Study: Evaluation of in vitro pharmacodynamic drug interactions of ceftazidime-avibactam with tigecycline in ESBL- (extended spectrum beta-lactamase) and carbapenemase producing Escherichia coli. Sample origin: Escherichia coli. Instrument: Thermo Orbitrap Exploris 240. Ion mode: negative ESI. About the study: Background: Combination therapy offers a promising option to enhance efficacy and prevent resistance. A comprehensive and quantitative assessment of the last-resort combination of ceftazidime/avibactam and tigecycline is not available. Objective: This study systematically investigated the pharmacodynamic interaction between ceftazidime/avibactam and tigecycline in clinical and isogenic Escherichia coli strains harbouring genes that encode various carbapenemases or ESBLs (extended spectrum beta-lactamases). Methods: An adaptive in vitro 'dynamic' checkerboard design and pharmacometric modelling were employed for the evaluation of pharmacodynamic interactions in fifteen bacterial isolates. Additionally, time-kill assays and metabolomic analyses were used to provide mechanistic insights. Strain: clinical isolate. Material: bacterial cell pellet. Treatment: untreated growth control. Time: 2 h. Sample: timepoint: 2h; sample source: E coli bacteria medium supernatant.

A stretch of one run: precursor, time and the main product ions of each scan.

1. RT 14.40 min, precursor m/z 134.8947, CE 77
134.895[100%]
99.926[15%]
50.016[3%]

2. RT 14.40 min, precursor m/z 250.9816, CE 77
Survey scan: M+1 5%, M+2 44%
88.616[100%]
111.928[98%]
85.688[92%]
55.315[92%]
100.550[87%]

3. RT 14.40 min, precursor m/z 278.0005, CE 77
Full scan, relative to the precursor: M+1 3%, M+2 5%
61.988[100%]
228.444[93%]
89.629[91%]
145.112[90%]
95.009[89%]
80.256[83%]

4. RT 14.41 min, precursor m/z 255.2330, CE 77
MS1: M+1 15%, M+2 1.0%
255.233[100%]
131.083[8%]

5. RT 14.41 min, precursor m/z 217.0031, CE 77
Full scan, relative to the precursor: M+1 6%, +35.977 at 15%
59.014[100%]
174.993[32%]
112.993[7%]
217.003[6%]
115.014[6%]

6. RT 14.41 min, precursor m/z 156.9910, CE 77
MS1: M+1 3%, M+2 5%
59.014[100%]
133.001[9%]
117.100[9%]

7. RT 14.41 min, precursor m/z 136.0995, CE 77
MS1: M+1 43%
136.099[100%]
117.902[9%]
114.861[8%]

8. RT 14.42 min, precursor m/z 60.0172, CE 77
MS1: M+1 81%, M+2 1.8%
60.017[100%]

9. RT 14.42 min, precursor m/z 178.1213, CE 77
135.096[100%]
136.100[25%]
131.936[16%]
131.016[14%]

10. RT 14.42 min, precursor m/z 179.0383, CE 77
136.100[100%]
42.018[6%]
162.098[3%]

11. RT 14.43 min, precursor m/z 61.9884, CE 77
61.988[100%]
45.994[6%]

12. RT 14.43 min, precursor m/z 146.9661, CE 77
61.988[100%]
45.994[2%]

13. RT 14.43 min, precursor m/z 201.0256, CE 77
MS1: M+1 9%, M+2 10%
59.014[100%]
157.036[9%]
56.966[7%]
201.025[7%]

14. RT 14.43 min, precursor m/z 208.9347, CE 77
95.762[100%]
87.209[91%]
146.913[85%]
141.716[80%]

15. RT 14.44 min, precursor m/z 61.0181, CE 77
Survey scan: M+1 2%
61.018[100%]

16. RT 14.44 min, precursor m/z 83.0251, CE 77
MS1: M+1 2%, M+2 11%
83.025[100%]
41.015[31%]

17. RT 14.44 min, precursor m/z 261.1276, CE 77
136.099[100%]
179.125[31%]
53.618[12%]
60.581[12%]
61.250[11%]
112.021[10%]
98.850[10%]

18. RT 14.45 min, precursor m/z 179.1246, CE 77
136.100[100%]
179.125[7%]
42.018[5%]
162.098[4%]

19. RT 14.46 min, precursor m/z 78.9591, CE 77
78.959[100%]
52.159[7%]

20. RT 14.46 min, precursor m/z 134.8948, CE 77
134.895[100%]
99.926[12%]
102.004[2%]

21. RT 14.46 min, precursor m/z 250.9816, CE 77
76.656[100%]
71.677[94%]
110.518[81%]

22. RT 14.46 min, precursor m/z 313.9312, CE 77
61.989[100%]
176.208[20%]
86.580[17%]
50.659[16%]
84.905[16%]
207.673[15%]

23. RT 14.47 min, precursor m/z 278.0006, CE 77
95.362[100%]
152.079[98%]
82.188[94%]
56.743[93%]
92.995[93%]
79.789[86%]

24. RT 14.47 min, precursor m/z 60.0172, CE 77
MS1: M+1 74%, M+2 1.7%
60.017[100%]

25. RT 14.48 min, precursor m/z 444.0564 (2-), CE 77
327.230[100%]
377.199[99%]
695.344[96%]
264.612[96%]
239.764[91%]
654.712[91%]
211.507[90%]
99.243[89%]
212.699[89%]
639.254[89%]
117.585[77%]

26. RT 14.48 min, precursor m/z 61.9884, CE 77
61.988[100%]
45.994[7%]

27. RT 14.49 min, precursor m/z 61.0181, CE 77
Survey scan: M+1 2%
61.018[100%]

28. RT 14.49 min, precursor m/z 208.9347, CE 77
163.055[100%]
192.602[90%]
94.509[89%]
191.587[87%]
138.373[82%]
49.862[76%]
93.700[75%]

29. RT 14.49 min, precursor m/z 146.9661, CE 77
61.988[100%]
45.993[5%]
63.441[3%]
48.278[3%]
71.045[3%]
84.661[3%]
44.108[3%]
131.744[3%]

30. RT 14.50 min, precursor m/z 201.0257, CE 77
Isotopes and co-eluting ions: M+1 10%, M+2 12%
59.014[100%]
157.036[10%]
77.540[6%]
166.172[6%]
47.669[6%]
170.769[6%]

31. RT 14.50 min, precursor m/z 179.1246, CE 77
136.100[100%]
179.125[11%]
42.018[6%]
162.099[3%]

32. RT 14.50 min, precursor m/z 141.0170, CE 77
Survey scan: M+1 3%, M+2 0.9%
59.014[100%]

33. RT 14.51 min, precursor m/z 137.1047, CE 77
137.105[100%]
99.926[27%]
119.017[23%]
94.981[16%]

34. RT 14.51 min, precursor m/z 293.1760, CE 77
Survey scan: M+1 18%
221.155[100%]
236.105[77%]
220.148[47%]
274.881[15%]
192.115[10%]
250.046[7%]
71.014[7%]

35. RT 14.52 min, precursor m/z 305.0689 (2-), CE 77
128.036[100%]
143.046[69%]
78.959[68%]
372.004[43%]
223.127[42%]
217.878[42%]
368.358[40%]
386.630[39%]
407.396[37%]

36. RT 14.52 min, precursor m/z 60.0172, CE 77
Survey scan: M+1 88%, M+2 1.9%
60.017[100%]

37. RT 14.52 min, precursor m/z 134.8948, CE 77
134.895[100%]
99.926[13%]
129.564[3%]
95.272[2%]
60.174[2%]
49.349[2%]

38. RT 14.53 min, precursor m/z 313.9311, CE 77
61.988[100%]
200.759[13%]
61.877[13%]
149.381[12%]
102.037[12%]
204.715[12%]
63.549[11%]
51.214[11%]

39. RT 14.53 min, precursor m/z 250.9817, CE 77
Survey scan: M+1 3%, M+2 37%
55.853[100%]
78.899[97%]
62.878[94%]

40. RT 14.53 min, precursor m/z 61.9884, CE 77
61.988[100%]
45.994[7%]

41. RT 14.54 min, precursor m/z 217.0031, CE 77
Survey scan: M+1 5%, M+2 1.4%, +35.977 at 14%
59.014[100%]
174.993[24%]
217.004[8%]
113.931[6%]

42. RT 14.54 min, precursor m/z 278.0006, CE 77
61.989[100%]
100.111[62%]
177.918[58%]
72.878[53%]

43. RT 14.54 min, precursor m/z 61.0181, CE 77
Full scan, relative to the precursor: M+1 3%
61.018[100%]

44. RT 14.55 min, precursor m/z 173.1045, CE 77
154.948[100%]
131.083[68%]
76.970[26%]
85.034[6%]
129.093[6%]
48.014[6%]
73.019[5%]

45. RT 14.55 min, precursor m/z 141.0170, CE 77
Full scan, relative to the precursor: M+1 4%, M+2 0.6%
59.014[100%]

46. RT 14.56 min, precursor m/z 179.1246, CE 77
136.099[100%]
42.018[7%]
119.073[3%]
179.126[3%]
75.964[2%]
104.958[2%]

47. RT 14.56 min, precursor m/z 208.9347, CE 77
194.427[100%]
50.826[97%]
60.063[89%]
204.716[89%]
92.891[86%]
68.270[86%]
102.236[85%]
73.361[82%]
80.470[82%]

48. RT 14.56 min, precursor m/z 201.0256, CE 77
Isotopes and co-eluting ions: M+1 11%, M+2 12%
59.014[100%]
125.991[6%]
84.815[6%]
194.632[5%]

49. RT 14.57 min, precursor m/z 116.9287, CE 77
116.929[100%]
99.926[31%]
73.030[10%]
50.966[2%]

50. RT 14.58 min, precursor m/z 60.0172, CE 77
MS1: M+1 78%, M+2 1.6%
60.017[100%]

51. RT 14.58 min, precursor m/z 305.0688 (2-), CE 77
143.046[100%]
128.035[58%]
78.959[49%]
99.057[37%]
75.930[33%]
472.655[33%]
135.234[32%]
340.444[32%]
574.049[29%]
80.517[28%]
79.489[28%]
101.430[28%]
164.174[27%]
